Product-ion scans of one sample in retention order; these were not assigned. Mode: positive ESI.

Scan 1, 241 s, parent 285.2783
95.0845: 100
125.0941: 45
221.1296: 51
222.2010: 39
225.1146: 45
234.0999: 57
245.0347: 63
249.1439: 34
258.0329: 31
268.9588: 32
271.2262: 38
285.2794: 36

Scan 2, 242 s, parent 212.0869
83.0810: 35
111.1178: 35
119.0825: 45
125.9828: 33
127.0741: 38
135.1032: 37
135.1194: 39
136.9604: 48
151.9410: 26
151.9753: 28
154.9675: 51
167.9924: 49
171.1142: 33
175.1398: 34
176.0328: 42
176.1013: 51
202.0944: 41
212.0900: 100

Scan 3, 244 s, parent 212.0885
97.9888: 31
99.0404: 31
99.0800: 30
115.9983: 36
123.1163: 33
130.0856: 100
131.0874: 28
141.0832: 28
151.1137: 39
152.9742: 42
175.0712: 27
193.0506: 59
193.1188: 32
194.9964: 30
195.0991: 28
198.9666: 34
201.0950: 41
212.0880: 50

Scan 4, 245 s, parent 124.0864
81.0692: 51
82.0225: 53
91.8880: 22
97.0249: 36
124.0847: 100

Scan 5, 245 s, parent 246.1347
97.0993: 96
109.0985: 79
135.1354: 16
154.0284: 61
155.1084: 93
172.0984: 61
183.1157: 77
185.0226: 70
195.1741: 79
205.0383: 100
211.8836: 95
212.8367: 29
214.1060: 34
219.0414: 61
229.2102: 80
231.1404: 86

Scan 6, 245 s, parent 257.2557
81.0675: 5
89.0574: 4
91.0572: 5
97.0641: 5
99.0444: 3
104.0766: 5
117.0929: 3
133.0843: 5
145.1164: 4
157.9813: 4
158.1188: 4
198.9863: 3
212.1998: 100
213.2021: 12
235.1229: 3
239.0562: 5
241.1385: 4
257.2580: 67

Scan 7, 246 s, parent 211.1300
88.0771: 60
95.0864: 91
99.0444: 80
121.0976: 86
126.8411: 10
133.9756: 76
149.0631: 76
151.9752: 66
153.1218: 57
154.0432: 61
180.1526: 100
193.0028: 63
193.1078: 73
193.1451: 73
194.9826: 51
195.0964: 70
195.1182: 67
206.9758: 66

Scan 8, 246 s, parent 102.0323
77.0064: 39
79.0211: 93
79.0663: 19
80.0326: 13
84.9560: 44
88.0230: 54
91.0211: 48
97.0287: 100

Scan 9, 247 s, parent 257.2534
105.0320: 16
107.0854: 17
133.0842: 17
155.0787: 16
157.9612: 14
163.0714: 13
170.1377: 17
171.1791: 17
180.0912: 14
212.2011: 100
213.1995: 17
218.0011: 14
233.0697: 15
238.1809: 15
239.1467: 18
240.2779: 13
243.8627: 11
257.2572: 86

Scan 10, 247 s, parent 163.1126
91.0514: 53
98.9850: 58
105.0279: 15
107.0504: 73
119.0477: 83
125.9894: 51
135.1447: 42
143.9929: 62
144.9966: 47
145.1040: 51
149.0655: 98
151.0453: 57
163.1131: 100

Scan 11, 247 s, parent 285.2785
85.0586: 34
93.0675: 43
107.0854: 25
114.0963: 51
117.0971: 32
163.0689: 40
176.9199: 40
192.0759: 60
204.9984: 37
245.1434: 33
259.1227: 44
260.9788: 31
262.2521: 34
264.0839: 28
266.1880: 35
268.0171: 48
269.1313: 34
285.2797: 100

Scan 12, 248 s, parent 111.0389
88.0212: 32
91.0287: 38
97.0288: 42
99.0127: 100
99.0899: 16
100.0242: 20
101.1287: 19
106.0347: 81

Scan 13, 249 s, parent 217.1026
103.0740: 32
155.0639: 23
158.0837: 34
164.1572: 33
172.0802: 24
183.1292: 20
194.9825: 25
199.9942: 31
200.1348: 30
217.1033: 100

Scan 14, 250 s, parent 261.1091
84.9614: 15
114.0603: 12
144.0145: 12
163.0004: 15
169.0530: 11
203.0364: 12
204.0376: 8
219.1238: 12
220.9964: 12
229.1470: 11
237.0533: 13
240.9286: 4
243.1616: 17
245.1590: 13
251.0949: 15
261.1122: 100

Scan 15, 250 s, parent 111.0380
87.0020: 65
88.0193: 75
93.0676: 100
95.9821: 16
96.0094: 80
96.0503: 31
96.0639: 35
97.0287: 96
99.0097: 89
100.0381: 67
109.0217: 81

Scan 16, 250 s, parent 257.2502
89.0593: 30
97.1033: 44
105.0302: 36
163.0740: 30
172.1376: 34
186.1438: 30
187.1705: 28
206.0073: 37
211.0656: 30
212.2008: 100
219.0679: 26
240.1393: 38
241.0953: 18
244.0987: 12
257.2496: 82

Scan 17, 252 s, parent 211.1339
107.0854: 100
113.0920: 61
130.0819: 63
149.0679: 43
149.0849: 32
175.0370: 51
187.9954: 70
188.8167: 27
189.7850: 30
189.8233: 28
190.1055: 27
190.1768: 49
193.1547: 65
193.9567: 67
195.0352: 61
195.1268: 82
205.2632: 32
211.1315: 68

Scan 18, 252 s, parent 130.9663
90.9462: 70
94.9429: 87
97.0280: 100
97.9927: 49
102.0283: 78
109.0320: 77
110.0185: 78
111.0276: 74
113.9605: 52

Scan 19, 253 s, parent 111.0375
79.0185: 42
88.0251: 46
97.0268: 58
99.0130: 100
100.9887: 42
109.0361: 45
111.0401: 43

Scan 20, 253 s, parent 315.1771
91.0514: 24
112.1174: 20
149.0654: 23
179.0442: 22
197.9108: 25
212.2135: 27
214.9795: 31
236.2397: 32
249.9160: 24
251.1313: 26
259.0906: 7
263.9643: 20
277.1873: 24
297.2746: 17
298.1527: 26
303.0262: 32
313.1660: 18
315.1737: 100

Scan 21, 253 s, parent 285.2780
109.1046: 29
129.0694: 34
141.1611: 42
143.0855: 29
145.0540: 44
149.1285: 26
153.1266: 29
160.0594: 46
161.0998: 31
179.1054: 30
183.1345: 28
199.0142: 35
224.2085: 28
266.1003: 30
268.0496: 39
269.1834: 28
271.1865: 38
285.2784: 100

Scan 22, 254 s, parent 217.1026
101.0566: 70
131.9970: 46
133.9662: 74
158.0761: 100
172.0879: 55
177.0071: 59
184.0853: 76
185.0820: 63
186.0786: 96
188.1234: 77
212.9729: 54

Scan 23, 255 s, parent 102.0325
79.0167: 32
79.2183: 32
79.4077: 16
82.1773: 15
86.5593: 14
88.0221: 33
90.5254: 37
97.0265: 42
97.5287: 32
99.5316: 100

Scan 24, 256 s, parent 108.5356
87.0019: 100
96.0073: 94
99.0048: 42
100.9108: 22

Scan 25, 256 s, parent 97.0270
78.9973: 100
88.0266: 52
97.0307: 51

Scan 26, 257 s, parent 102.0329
79.0178: 65
84.9577: 20
88.0229: 47
97.0268: 46
100.0294: 100
102.0362: 23

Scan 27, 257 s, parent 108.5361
87.0001: 64
87.0743: 27
91.0514: 62
97.0287: 71
98.0143: 100
99.0008: 39

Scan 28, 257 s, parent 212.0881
115.9961: 32
119.0628: 35
130.0860: 100
131.0873: 44
149.1358: 62
153.0085: 31
153.0493: 46
153.0995: 62
155.1009: 49
161.0114: 53
176.0351: 43
177.9870: 45
191.0440: 52
194.1200: 36
196.0024: 30
212.0861: 94

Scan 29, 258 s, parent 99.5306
79.0185: 92
80.9928: 67
87.0056: 77
88.0230: 90
90.9414: 12
97.0248: 100

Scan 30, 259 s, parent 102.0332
79.0150: 51
84.9577: 28
85.0310: 8
88.0208: 52
88.0826: 15
95.0300: 43
97.0111: 39
97.0287: 100

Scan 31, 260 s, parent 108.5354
81.0334: 84
86.0054: 73
87.9111: 16
96.0103: 96
98.0123: 100
104.8466: 56

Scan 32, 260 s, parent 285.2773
82.9450: 48
83.0881: 62
85.1044: 68
107.0833: 54
125.0962: 46
133.9663: 46
147.0625: 48
176.1143: 50
178.1171: 45
186.0894: 44
206.1642: 54
233.1030: 54
233.1546: 44
244.9068: 58
245.0779: 42
251.1653: 55
265.2513: 46
285.2771: 100

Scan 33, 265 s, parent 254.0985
97.0954: 38
124.9761: 39
139.1113: 47
151.1429: 25
152.9717: 41
163.1500: 42
167.1121: 47
172.0963: 100
172.9731: 23
174.9028: 37
185.0820: 36
195.0851: 43
207.1386: 30
212.0080: 34
219.2061: 44
231.9359: 36
235.1379: 32
254.1011: 83

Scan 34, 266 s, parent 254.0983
76.0412: 31
83.0772: 43
157.0230: 40
172.0952: 100
172.1270: 20
185.0251: 17
188.0334: 35
193.1434: 30
195.1322: 10
212.1584: 34
226.9642: 45
239.1449: 34

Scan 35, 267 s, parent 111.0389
79.0204: 90
87.0020: 46
88.0232: 87
96.0035: 97
97.0273: 100
99.0150: 92
100.0360: 73
106.0941: 33
106.1228: 22

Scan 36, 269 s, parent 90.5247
79.0168: 79
86.7278: 23
88.0212: 100
88.8324: 17

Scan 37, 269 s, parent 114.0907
95.0533: 13
114.0922: 100

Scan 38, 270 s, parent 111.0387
79.0221: 62
87.0054: 45
88.0221: 40
96.0132: 66
97.0268: 61
106.0162: 100

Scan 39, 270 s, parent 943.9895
137.0556: 28
175.0816: 29
178.0587: 22
180.0751: 29
232.0328: 27
240.0930: 31
254.0975: 28
338.1445: 19
419.0127: 30
429.0912: 21
477.1462: 35
494.1878: 32
505.2754: 21
811.3753: 20
822.1244: 29
941.4791: 21
941.8329: 23
943.9932: 100

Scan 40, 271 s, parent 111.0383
79.0186: 78
88.0210: 100
89.0218: 64
96.0098: 78
97.0298: 54
98.9515: 30
99.0159: 79
107.0155: 59
109.0196: 57

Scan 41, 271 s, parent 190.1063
87.0465: 37
98.0616: 36
103.0227: 27
105.9590: 28
116.0712: 38
123.0392: 32
130.0855: 38
130.1037: 27
143.0713: 45
148.0939: 38
149.9393: 40
170.0626: 39
171.9760: 40
174.8556: 21
176.0801: 24
185.9703: 20
186.9503: 29
190.1051: 100

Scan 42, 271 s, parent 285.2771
85.1008: 33
97.0641: 31
103.0711: 31
112.0817: 19
123.0811: 22
153.1268: 14
175.9615: 20
187.0753: 9
187.1052: 16
192.1807: 19
216.9165: 21
232.9393: 29
236.0383: 22
255.1477: 36
257.0151: 22
264.0033: 20
268.1963: 31
285.2755: 100

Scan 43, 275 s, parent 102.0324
79.0168: 27
88.0227: 100
97.0269: 34

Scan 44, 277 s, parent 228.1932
82.0297: 78
95.0534: 75
95.0863: 85
99.9864: 74
103.0751: 51
106.9229: 62
109.1005: 68
119.0815: 97
130.0787: 66
149.0533: 81
151.1113: 99
153.0578: 66
157.1278: 76
169.9692: 66
182.0976: 81
193.1574: 79
206.9757: 81
209.1636: 100

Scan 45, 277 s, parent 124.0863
88.9524: 48
95.0417: 20
114.0241: 36
124.0881: 100

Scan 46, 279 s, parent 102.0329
79.0151: 61
83.0321: 17
84.9542: 21
88.0220: 100
88.0697: 7
97.0289: 30

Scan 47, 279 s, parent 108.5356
82.9958: 23
86.0036: 45
86.9984: 41
88.0044: 53
96.0107: 100
97.0074: 45
101.0668: 23
102.9461: 31

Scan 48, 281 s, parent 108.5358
86.0055: 53
88.0193: 95
96.0094: 100

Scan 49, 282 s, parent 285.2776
87.0985: 9
97.1013: 7
121.0998: 6
129.0086: 8
140.0697: 7
156.0706: 11
183.1723: 12
203.9525: 8
237.0013: 6
240.2309: 100
241.2320: 12
241.2559: 8
251.8433: 5
251.9064: 12
265.2548: 9
266.2465: 4
267.2790: 7
270.1369: 6

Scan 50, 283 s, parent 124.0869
86.8927: 60
91.0249: 73
96.0522: 31
100.0328: 48
108.0545: 28
109.0362: 29
124.0855: 100

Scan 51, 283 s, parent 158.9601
97.9652: 28
102.1026: 36
146.0182: 8
146.9662: 100
153.9446: 37

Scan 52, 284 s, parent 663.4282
266.9540: 38
268.1702: 32
282.1710: 34
316.9312: 34
338.1301: 42
343.2076: 100
343.2461: 35
344.2115: 56
345.1962: 38
365.2801: 47
366.2754: 53
367.2709: 32
382.2444: 32
417.2487: 35
534.6793: 33
541.3793: 34
598.9938: 43
629.2996: 37

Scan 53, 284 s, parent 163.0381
102.8875: 21
107.0484: 23
111.0716: 20
116.0005: 12
125.9815: 22
139.9827: 17
144.9943: 18
147.0819: 21
163.0356: 100

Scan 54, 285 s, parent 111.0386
79.0168: 51
88.0210: 43
96.0094: 42
97.0289: 100
104.0645: 49
105.0137: 39
109.0155: 32

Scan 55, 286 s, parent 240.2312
89.0631: 7
95.0806: 6
99.0821: 8
107.0711: 8
158.0789: 7
163.0285: 7
170.0705: 10
172.0987: 6
174.9925: 5
175.0688: 7
195.1187: 17
198.1047: 10
202.0181: 4
207.1018: 3
216.1093: 9
232.9061: 4
236.2431: 7
240.2317: 100

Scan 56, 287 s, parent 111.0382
87.0021: 68
88.0206: 76
91.0231: 71
97.0280: 91
99.0100: 100
100.0302: 97

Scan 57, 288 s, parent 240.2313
85.0642: 22
113.0562: 30
137.0512: 22
150.1453: 17
158.1014: 5
172.0947: 23
183.1666: 17
185.0147: 22
193.1577: 14
212.2052: 18
212.9443: 18
217.8546: 22
222.0826: 13
224.0392: 22
230.1082: 17
234.0665: 3
237.2219: 5
240.2346: 100

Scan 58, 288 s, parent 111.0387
79.0151: 60
88.0212: 59
90.0037: 59
91.0269: 100
92.9814: 51
97.0280: 68
99.0168: 68
100.0362: 92
106.0123: 83

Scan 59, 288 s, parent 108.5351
97.9889: 48
98.0164: 61
98.5110: 100
99.2623: 27
99.5318: 55
99.7501: 55
106.0328: 57

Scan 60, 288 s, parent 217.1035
82.9434: 14
157.9914: 12
171.0077: 23
177.9767: 26
186.2335: 6
199.9860: 11
201.1093: 26
217.1007: 100

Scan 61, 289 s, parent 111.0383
86.0312: 92
87.0057: 90
88.0210: 90
97.0288: 85
99.0127: 100

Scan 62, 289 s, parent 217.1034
80.9457: 27
106.0592: 36
108.0916: 25
151.9334: 27
159.9713: 35
168.0566: 33
181.1544: 11
187.9353: 32
199.0983: 33
213.1064: 22
217.1023: 100

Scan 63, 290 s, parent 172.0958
87.0429: 58
87.0910: 69
113.9392: 39
114.0878: 43
125.9670: 71
126.0898: 46
133.0177: 62
148.9805: 52
151.0574: 100
152.9569: 52
155.1084: 64

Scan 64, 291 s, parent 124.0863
81.9684: 35
82.0224: 42
91.0267: 100
93.0195: 34
97.0248: 39
97.0640: 47
97.9670: 28
99.0206: 61
100.0340: 40
107.0689: 42
124.0845: 79

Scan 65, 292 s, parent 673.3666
109.0278: 42
145.0508: 95
156.1525: 41
163.0610: 100
164.0629: 50
181.0849: 46
281.1366: 40
292.9001: 50
318.1744: 44
325.1115: 75
354.8547: 48
365.8358: 47
369.1704: 44
377.9266: 57
427.2442: 48
489.1978: 50
577.1273: 45
650.3478: 41

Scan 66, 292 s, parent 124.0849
91.0258: 44
101.0267: 30
109.0424: 50
124.0843: 100

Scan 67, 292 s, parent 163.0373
102.0523: 19
119.0434: 16
143.9929: 17
145.9485: 15
159.9915: 27
161.0897: 22
163.0379: 100

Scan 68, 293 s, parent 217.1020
99.0760: 100
106.0388: 94
109.1005: 100
159.1176: 69
195.1101: 40

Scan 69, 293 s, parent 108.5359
89.5063: 34
90.9452: 13
97.5174: 38
97.8294: 28
98.0143: 39
98.5116: 100
98.6214: 8
101.3626: 22

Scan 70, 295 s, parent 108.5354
89.9602: 45
96.0093: 100
106.0368: 50

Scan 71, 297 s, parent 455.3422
140.0658: 100
183.0943: 34
186.1086: 37
191.1074: 38
199.1153: 42
219.1091: 58
280.9102: 28
328.8764: 46
338.2581: 30
343.2119: 29
351.2242: 32
377.2625: 39
384.7320: 39
401.1678: 50
421.1765: 33
422.2134: 33
437.2464: 33
440.2945: 39

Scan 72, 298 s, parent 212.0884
130.0879: 43
131.0920: 38
133.1049: 41
165.0959: 51
180.9781: 40
183.1535: 24
188.9807: 28
195.0020: 55
195.0797: 31
195.1270: 100
212.0876: 89

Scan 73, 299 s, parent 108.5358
87.0076: 45
90.9464: 52
97.0280: 55
98.0138: 100
99.0167: 49
100.0202: 56

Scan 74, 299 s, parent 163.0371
89.0574: 9
107.0503: 14
109.0985: 20
111.0234: 19
127.0964: 15
137.0185: 17
139.9780: 10
143.9930: 17
149.0947: 10
152.0659: 17
159.0224: 13
163.0376: 100

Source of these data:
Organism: Homo sapiens
MS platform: maXis
Method: C18 positive ESI, maXis Q-TOF
Material: skin swab, Foot
Treatment: personal products before study
Time: week 0
Clinical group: healthy
Data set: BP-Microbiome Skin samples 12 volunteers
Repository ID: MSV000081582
